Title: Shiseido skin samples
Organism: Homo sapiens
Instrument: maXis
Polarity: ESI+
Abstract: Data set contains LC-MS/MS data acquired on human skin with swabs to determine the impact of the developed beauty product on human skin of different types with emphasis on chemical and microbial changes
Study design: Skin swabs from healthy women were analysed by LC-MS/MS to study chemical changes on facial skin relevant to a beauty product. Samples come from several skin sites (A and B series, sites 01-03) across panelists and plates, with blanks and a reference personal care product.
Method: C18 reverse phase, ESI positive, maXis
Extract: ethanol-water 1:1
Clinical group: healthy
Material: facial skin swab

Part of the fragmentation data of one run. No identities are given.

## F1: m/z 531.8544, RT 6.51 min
189.0429 59
201.1170 95
227.1982 93
251.0759 63
253.2199 78
285.1815 55
303.8291 79
334.8397 100
346.0610 79
354.8383 87
418.5071 72
421.2384 67
435.2909 74
439.7536 57
443.7262 83
451.7958 66
459.2428 77
475.2965 57
476.7940 83
508.0145 73
529.3770 66
530.3019 65

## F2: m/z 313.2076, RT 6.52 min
149.0592 55
157.0134 58
253.1395 53
253.9489 75
275.2053 50
276.9133 97
278.0367 77
281.2071 61
289.1530 52
289.1697 68
291.1869 60
301.1706 45
307.2806 14
311.3452 100

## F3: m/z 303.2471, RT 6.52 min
75.0439 14
95.0857 8
109.0988 15
123.1141 10
125.1306 11
195.0698 12
207.0511 9
211.2041 100
212.2109 32
213.1623 12
233.0771 9
247.2378 13
265.1313 8
267.1646 9
269.2032 14
283.1598 53
284.1579 7
285.2419 61
286.2461 18
287.2050 9
289.1065 10
301.1653 25

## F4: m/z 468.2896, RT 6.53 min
133.0846 65
143.1008 29
188.1013 25
209.1849 27
256.2325 27
283.1713 38
303.2012 28
316.2122 31
348.3968 28
353.0278 62
355.0347 29
373.7299 27
389.8419 27
390.2327 32
421.2296 36
439.7557 40
449.1045 29
449.3237 28
457.3100 100
465.2989 30
465.8098 36
466.7780 33

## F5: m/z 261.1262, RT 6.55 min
250.9724 100
251.0634 36

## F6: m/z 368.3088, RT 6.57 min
89.0674 4
95.0848 12
111.1209 3
112.1115 7
166.0327 4
211.2055 7
228.2281 8
245.0652 2
289.9113 3
309.1715 3
312.9888 3
322.3084 56
323.3117 10
334.8811 4
349.8046 3
350.2972 5
353.2291 3
354.0481 2
366.1898 3
368.3130 100

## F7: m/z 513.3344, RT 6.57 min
85.1016 60
97.0613 67
131.0715 67
191.0605 62
205.1455 69
238.2249 72
290.8981 61
297.1898 79
347.1891 83
350.8632 60
364.3625 69
391.3669 75
412.7242 100
425.1906 70
452.2070 60
479.5034 65
482.2761 82
486.7928 63
498.5898 84
501.4509 71
508.0072 85
511.3501 95

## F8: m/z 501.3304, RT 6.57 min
177.1200 33
217.9429 29
227.1980 100
241.0808 35
243.2071 36
269.1107 36
272.0113 28
336.1358 28
361.7914 40
368.8503 41
380.8527 37
390.8985 40
410.1662 34
453.0026 42
481.3289 32
487.5410 38
491.7699 41
492.9156 45
498.5467 42
499.2196 31
499.4477 38
499.8122 30

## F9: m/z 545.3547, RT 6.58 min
133.0846 12
215.1268 21
228.1301 9
259.1250 13
278.9280 11
283.2711 16
284.2651 13
291.1146 10
298.9388 11
329.2225 10
343.2324 9
419.3661 11
463.8267 15
492.8175 12
497.2963 14
524.6273 10
542.4299 17
542.4759 9
543.3116 20
543.3720 15
543.4465 14
545.3625 100

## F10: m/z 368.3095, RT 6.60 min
101.0546 36
112.1100 36
144.1084 32
153.1627 26
184.9404 34
232.9316 26
255.1164 37
285.0107 37
321.1375 33
322.3055 23
324.3520 30
347.1811 25
349.2611 23
360.3565 36
368.3108 100

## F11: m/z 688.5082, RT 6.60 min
87.0429 21
115.0750 19
133.0815 31
177.1071 24
188.1048 24
233.0608 21
251.0778 25
267.1617 25
303.1111 18
387.2034 24
425.7695 48
439.0102 22
497.3008 22
566.6996 20
582.4911 20
595.3347 28
604.3373 19
657.4051 20
685.3934 19
685.5338 18
686.5223 30
688.5174 100

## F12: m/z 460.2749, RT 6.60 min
140.0662 20
205.1206 24
217.1239 24
227.1987 100
228.2034 49
232.1282 18
276.1295 20
277.1111 20
282.1163 30
316.6860 23
375.0403 22
387.1557 28
401.8281 19
401.9010 29
403.3067 23
422.0125 17
434.0403 24
448.5452 27
451.2111 21
457.3076 44
458.3167 33
458.6661 21

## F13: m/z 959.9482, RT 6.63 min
395.1619 20
485.1982 29
518.8174 22
548.7921 20
548.9330 21
555.7812 24
632.9398 29
707.4252 22
733.3009 23
738.4709 24
807.1333 24
811.0848 37
811.9131 20
832.7789 26
835.0870 30
846.9691 24
847.6594 41
850.7599 23
881.7228 24
890.6132 23
898.2661 41
959.9562 100

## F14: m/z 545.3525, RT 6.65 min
89.0588 32
133.0828 14
153.0526 15
166.0880 27
170.9941 12
177.1147 27
215.1260 21
235.7955 17
253.1147 13
255.2288 72
283.2623 25
284.2624 11
297.2759 15
320.8716 14
324.3481 13
328.2271 18
329.2092 100
330.2019 21
433.1923 12
477.8199 12
542.4402 37
543.4340 17

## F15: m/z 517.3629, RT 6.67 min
120.0784 38
153.0939 46
163.1010 39
215.1267 48
222.1469 61
227.1626 51
236.8495 38
255.2245 55
256.9592 37
260.8966 44
347.2099 39
368.9677 43
441.2602 42
445.7440 41
451.4995 41
460.7848 43
479.2285 42
482.4390 70
503.0785 39
507.4916 100
509.0086 41
514.5473 56

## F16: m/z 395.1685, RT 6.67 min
196.9178 15
209.0672 17
252.1686 14
269.1662 11
271.1915 28
272.2000 16
287.1971 18
287.2302 12
289.2022 53
292.8961 12
303.1806 15
306.1935 15
307.2148 15
310.7068 17
313.2057 11
315.2204 100
331.2135 12
333.2229 32
352.2509 14
367.2151 14
377.1576 20
393.2130 34

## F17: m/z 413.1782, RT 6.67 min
117.0657 10
157.0836 9
197.0794 11
251.1662 19
253.1810 12
265.1584 11
269.1804 12
279.2099 12
287.1823 14
289.2054 16
290.2063 10
297.2098 17
315.2347 30
333.2237 16
334.8082 10
351.2437 11
377.1676 41
378.1688 11
379.1978 9
394.3660 13
395.1758 100
396.1870 14

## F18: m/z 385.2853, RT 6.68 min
142.9374 12
199.0806 7
243.1436 7
272.2592 4
279.1293 5
331.2143 4
332.8551 5
338.3544 9
343.2452 6
352.1981 6
359.2576 5
376.0889 8
383.1819 100
383.3516 8
383.3956 7

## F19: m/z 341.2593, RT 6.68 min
86.1074 5
127.1437 1
144.9966 2
155.1844 3
163.1432 3
193.1588 2
236.9816 3
252.9173 1
283.1709 3
322.0497 3
327.1648 2
339.2721 1
341.2640 100

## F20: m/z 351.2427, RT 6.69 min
238.0444 70
238.1174 71
280.9093 31
314.9991 61
321.8952 50
329.8723 78
330.4086 23
332.9703 50
335.1858 100
349.1336 51
349.1878 99

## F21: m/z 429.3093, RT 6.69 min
123.1183 63
189.0373 37
203.1030 71
281.1374 76
285.2433 60
296.1512 63
312.3023 35
313.2140 83
324.3245 100
340.8538 52
342.2299 84
347.3271 52
352.8882 31
368.2194 56
369.2473 43
395.1740 50
399.2502 23
405.8542 71
413.1783 71
413.2196 37
413.3257 78
416.9952 27

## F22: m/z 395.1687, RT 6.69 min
101.0611 23
169.0675 19
172.9435 14
224.1412 14
269.1837 27
269.2284 13
271.2008 28
272.2046 20
289.2066 32
297.1586 14
297.2094 36
315.2220 24
315.2560 11
317.2568 12
321.8770 16
333.2332 100
337.3546 23
351.2640 21
365.3571 15
377.0342 26
389.8183 20
395.1667 73

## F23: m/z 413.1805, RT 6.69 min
156.9945 8
174.9805 9
194.1230 8
243.0312 8
271.1872 9
277.9545 11
287.2014 8
289.2089 14
293.1747 9
307.2150 15
309.1382 8
311.1866 11
315.2226 41
323.0062 8
329.1960 9
333.2269 8
334.2212 8
367.2089 14
377.1567 12
395.1799 100
396.1804 20
413.1850 69

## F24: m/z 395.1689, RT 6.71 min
110.0967 40
169.0281 31
255.1650 37
267.1166 26
269.1793 28
270.1844 36
272.1924 38
275.0672 30
285.1761 38
287.1814 67
289.2061 82
290.2013 22
297.2070 45
315.1958 24
315.2253 100
316.2196 30
331.2234 30
336.3656 25
348.3253 36
382.1388 38
384.9232 30
393.2154 39

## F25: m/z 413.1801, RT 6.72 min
251.1652 18
251.1841 12
253.1388 14
273.1512 15
275.1497 13
287.1998 14
289.2079 23
297.2063 12
311.1786 14
315.2223 41
316.2258 23
351.2532 13
363.9404 14
367.2184 14
377.1670 17
379.1587 12
386.2227 13
395.1726 100
396.1745 21
397.1672 13
411.3378 22
413.1859 83

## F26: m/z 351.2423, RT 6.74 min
95.0978 33
117.0885 21
195.0928 20
211.0623 20
217.0407 32
261.1426 13
272.9197 8
291.1599 5
311.1471 20
321.3885 34
331.1831 24
331.3046 17
349.1813 100
349.2197 27

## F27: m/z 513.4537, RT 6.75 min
178.0889 2
309.2909 2
311.1959 2
350.9019 2
391.3752 4
392.3539 9
393.3417 2
396.7921 2
398.2654 2
424.3771 10
425.3778 4
449.4075 2
481.4364 40
482.4443 10
490.0067 2
495.4507 4
511.3408 2
513.4605 100

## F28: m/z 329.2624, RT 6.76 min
97.0997 11
108.0889 6
123.1143 16
135.1153 26
141.1284 7
149.1324 21
159.1277 6
163.1412 11
169.1555 8
185.1616 6
219.2078 50
220.2118 9
234.0692 6
237.2211 100
238.0682 6
238.2177 14
255.2316 16
299.7498 6
303.1915 7
311.2569 32
312.2535 8
327.3781 6

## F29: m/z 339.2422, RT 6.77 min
113.0574 75
118.0851 75
135.1386 63
191.0192 77
234.8518 68
244.7439 23
298.2745 61
299.8679 91
303.1706 94
310.8824 74
322.8954 41
328.2534 100
329.1966 76

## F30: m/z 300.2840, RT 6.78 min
123.1180 14
149.0706 11
149.1523 14
187.0634 8
224.9191 4
239.0743 3
239.2340 22
243.2056 10
281.2493 24
283.1605 16
283.1885 8
283.2397 7
283.2785 12
300.2864 100

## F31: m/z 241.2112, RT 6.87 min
84.0877 16
109.1002 23
111.0768 12
113.0912 10
121.1020 11
129.0964 12
134.0123 11
135.1123 18
143.1047 25
143.1414 14
149.1348 19
163.1444 13
167.1407 14
171.1340 24
199.1663 12
205.1947 62
223.1153 17
223.2032 100
223.2375 13
232.9359 15
237.0468 9
241.2124 34

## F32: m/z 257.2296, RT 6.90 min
90.0891 11
168.1373 7
176.1194 5
210.1842 11
211.1874 6
224.1996 9
225.2069 100
226.2108 14
241.2228 23
241.7240 8
252.2322 10
257.2329 13

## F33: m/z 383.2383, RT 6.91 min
85.0989 7
107.0695 100
133.0831 10
155.0007 6
155.1394 6
172.1247 7
187.0213 14
191.1776 5
248.2498 10
257.1409 8
274.9373 7
301.2741 7
303.1447 7
303.2909 16
315.2198 7
321.1899 9
332.8857 8
336.8594 6
346.2607 8
363.3122 11
381.2021 7
381.3884 8

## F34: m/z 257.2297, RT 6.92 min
90.0907 53
151.0097 85
199.9975 9
208.0416 78
210.1789 100
225.0742 87
225.2057 75
238.2215 64
239.2223 63
252.2265 34

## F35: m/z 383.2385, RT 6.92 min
85.1033 18
89.0555 9
107.0703 100
127.1466 13
187.0208 27
197.2539 10
250.1056 9
271.2391 11
290.2490 7
303.2906 23
303.8264 6
305.3017 7
321.0429 10
331.1867 6
359.0206 7
363.1792 10
380.1879 6
381.3266 7

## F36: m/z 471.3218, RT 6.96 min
135.1169 47
137.1301 45
177.1051 57
212.0087 52
259.2094 54
282.2493 44
285.8233 64
289.1868 67
289.9716 57
302.8423 54
318.1689 53
346.2411 45
372.0863 45
377.2581 46
386.0775 43
391.2516 54
392.8528 39
433.3342 45
439.2942 42
448.8830 40
469.2672 100
469.3347 39

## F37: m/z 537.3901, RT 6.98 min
133.0851 17
255.2308 100
256.2352 22
267.1652 5
269.2419 6
535.4331 5
537.3967 5

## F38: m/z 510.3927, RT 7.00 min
133.0880 9
177.1062 7
255.2307 100
256.2351 18
327.1949 4
493.3705 15
494.3616 5

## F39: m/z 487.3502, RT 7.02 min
99.0781 12
129.0496 16
133.0900 14
164.9837 11
207.0501 18
210.0130 11
216.9383 12
228.0643 15
267.1672 11
271.2093 12
284.2625 11
303.1689 14
335.2479 11
352.1685 16
365.1036 12
389.2400 13
428.2092 13
439.9849 13
463.2063 12
467.2232 15
485.1107 100
485.2171 31

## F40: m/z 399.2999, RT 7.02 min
197.0631 28
239.0805 17
266.0626 17
270.2186 28
283.9030 33
296.2863 14
303.1805 31
311.2977 96
312.2914 9
323.2181 21
376.7502 31
379.1644 23
381.3247 22
382.8692 18
386.2664 18
397.2202 11
397.2685 100

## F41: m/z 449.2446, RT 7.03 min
255.2336 6
369.2954 100
370.3000 22

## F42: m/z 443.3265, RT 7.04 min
151.0964 24
189.1340 22
213.0978 20
237.2206 21
263.1149 28
287.1657 30
298.2286 24
316.8508 15
347.3145 100
349.3318 18
364.3493 52
368.8816 15
370.2798 11
392.3014 13
392.3580 31
410.3578 66
411.3698 28
414.9667 20
415.5118 27
420.9737 20
441.3115 29

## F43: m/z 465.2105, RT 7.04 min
143.0014 8
163.1437 9
195.0691 6
251.1678 14
253.1760 10
269.1777 8
271.1917 43
277.0949 6
287.1837 12
290.2051 14
297.2138 6
307.2123 6
315.2183 8
333.2290 12
341.2389 6
343.0440 6
359.2350 12
369.2972 21
385.2682 16
403.2698 23
449.2636 13
465.2126 100

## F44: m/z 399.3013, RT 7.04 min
85.0980 5
138.0894 9
149.0222 100
167.0306 8
167.0721 6
168.0364 5
233.1221 9
235.0653 4
238.0833 5
240.0954 14
247.2004 5
250.0806 9
252.0592 15
266.0806 35
267.0830 5
268.0963 21
277.0985 4
296.1217 15
297.1307 4
311.2936 4
388.9947 5
397.3427 5

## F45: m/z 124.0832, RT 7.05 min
76.1059 4
124.0864 100

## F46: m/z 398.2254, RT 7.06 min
149.0225 42
150.0250 2
167.0332 4
233.1157 6
240.1010 11
241.1028 2
250.0837 2
252.0639 2
266.0818 5
267.0857 4
268.0958 7
269.0998 2
296.1279 4
369.1893 2
398.2307 100

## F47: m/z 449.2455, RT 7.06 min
369.2955 100
370.2990 25

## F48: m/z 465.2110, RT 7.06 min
99.9847 22
247.0923 28
255.8673 22
260.0883 21
269.1706 39
271.1942 71
289.2083 73
302.0652 21
333.2332 35
359.2496 38
375.8023 23
378.8646 29
385.2622 68
397.2475 23
403.2740 100
426.0980 29
430.5270 24
434.3516 25
438.0276 22
447.2797 27
449.2637 31
452.7162 29

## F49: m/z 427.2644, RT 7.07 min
90.0602 8
141.1633 8
151.0946 43
153.1083 11
160.9490 5
215.0180 5
217.1052 10
245.1705 6
247.0883 5
290.9353 7
303.2084 6
347.3145 100
347.3659 6
348.3212 33
378.8648 5
408.2996 4
412.7679 5
416.8344 7
424.2245 8
425.3211 6

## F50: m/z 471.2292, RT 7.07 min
133.0853 4
168.9684 6
195.1188 3
208.1418 3
211.0406 4
283.1741 5
290.2255 3
298.1779 5
323.7060 5
328.3218 4
361.2460 3
372.1387 4
373.1960 3
391.3429 26
392.2823 3
392.3458 18
404.3288 3
408.2792 3
469.2497 3
469.3129 4
469.4305 4
471.2353 100

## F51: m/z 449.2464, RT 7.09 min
158.0303 6
197.0344 4
227.0755 4
247.0812 5
336.7802 5
369.2961 100
369.3547 7
370.3040 26
371.3045 6
441.8370 6
447.2664 5
449.2492 21

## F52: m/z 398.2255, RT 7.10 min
149.0224 25
167.0322 4
233.1169 3
235.1173 1
239.0861 1
240.0993 11
241.1101 1
250.0871 2
251.1114 1
252.0660 2
264.1080 1
266.0789 7
267.0863 2
268.0951 6
281.1066 1
285.0921 1
296.1256 5
297.1287 3
354.1655 1
369.2046 1
396.3377 3
398.2308 100

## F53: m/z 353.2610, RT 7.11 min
109.0991 57
199.0540 60
200.9228 44
217.0319 12
219.0264 46
226.0647 54
227.0594 48
240.9225 52
296.7397 55
322.3640 74
329.2034 94
331.1593 100
333.2924 39
335.2052 79

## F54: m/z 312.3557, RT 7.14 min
126.0915 48
154.0514 51
156.0706 11
278.9836 40
293.1757 100
293.2061 54

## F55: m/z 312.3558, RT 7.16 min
201.0492 42
235.0425 30
252.9159 75
260.1164 53
275.2660 40
277.2150 44
293.1808 100
310.3295 40

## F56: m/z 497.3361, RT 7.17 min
81.0689 50
131.1018 43
199.1985 31
225.1832 37
226.9453 35
255.2250 53
256.2305 72
257.2485 72
277.0871 46
289.8596 40
334.1857 43
413.3203 79
413.3578 47
414.3301 64
415.3285 65
430.2523 34
472.3058 38
479.3855 100
479.4891 32
485.3498 31
494.2675 61
495.3585 39

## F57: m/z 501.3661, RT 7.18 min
135.1144 11
177.1121 13
233.0697 15
277.0932 17
283.1832 13
283.2606 62
291.1374 13
293.3004 18
299.8932 10
302.9964 11
314.2023 13
353.2296 11
353.2579 16
411.1868 12
435.1803 21
472.2887 13
480.4708 13
489.5850 12
495.3001 13
498.3527 72
498.4173 12
499.3550 100

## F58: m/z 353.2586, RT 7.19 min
97.1051 54
140.9811 52
143.9684 43
149.0118 61
179.0350 46
183.0323 45
185.1162 50
199.0185 54
217.0847 65
235.0509 64
235.0835 51
240.0546 63
263.1703 100
275.0727 66
287.1963 66
293.1855 70
311.1855 66
311.2436 56
313.2043 52
318.2077 64
329.1536 54
333.2227 42

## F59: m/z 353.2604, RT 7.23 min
137.1290 90
201.0297 54
237.9700 83
265.8669 79
266.2520 86
304.1724 24
307.1068 54
308.8959 59
311.1261 30
312.1689 36
313.1757 59
316.2780 99
317.1971 65
318.1997 29
319.1861 64
329.9699 52
332.2247 28
333.2929 95
342.2368 100
349.2010 44
349.3878 41
351.2601 91

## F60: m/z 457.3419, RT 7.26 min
101.0606 3
111.1178 3
133.1005 3
189.1613 2
218.0960 3
283.2545 2
304.8608 3
313.2838 2
333.9843 3
337.2045 2
339.2267 7
344.1957 2
350.1905 3
353.2402 4
357.2408 3
359.0410 2
395.2792 3
397.2647 2
440.3578 2
455.3327 21
455.3998 2
457.3469 100

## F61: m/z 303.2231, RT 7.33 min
98.9755 94
134.1041 97
187.1105 76
209.0846 62
213.1086 77
220.8677 100
235.0527 86
256.8917 57
281.1760 94
303.2238 94

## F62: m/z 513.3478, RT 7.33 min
133.0963 29
178.0566 42
197.0893 32
251.9948 29
259.1276 38
283.2551 34
292.2110 29
296.9596 31
308.9568 34
309.2824 36
330.2264 29
379.2867 28
397.2682 100
398.2790 36
399.2829 34
415.2224 27
439.2743 28
455.3017 47
457.3282 29
469.3702 33
487.7785 28
504.6116 45

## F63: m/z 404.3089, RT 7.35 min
109.1000 5
123.1178 6
137.1313 10
140.0400 13
165.1637 5
187.0743 7
196.1372 4
199.0261 7
210.1466 4
219.0941 9
229.1931 13
255.1679 5
277.2164 5
294.1830 4
322.1908 5
325.2893 4
336.2524 10
338.2869 8
372.2545 5
373.2319 4
389.8247 3
404.3144 100
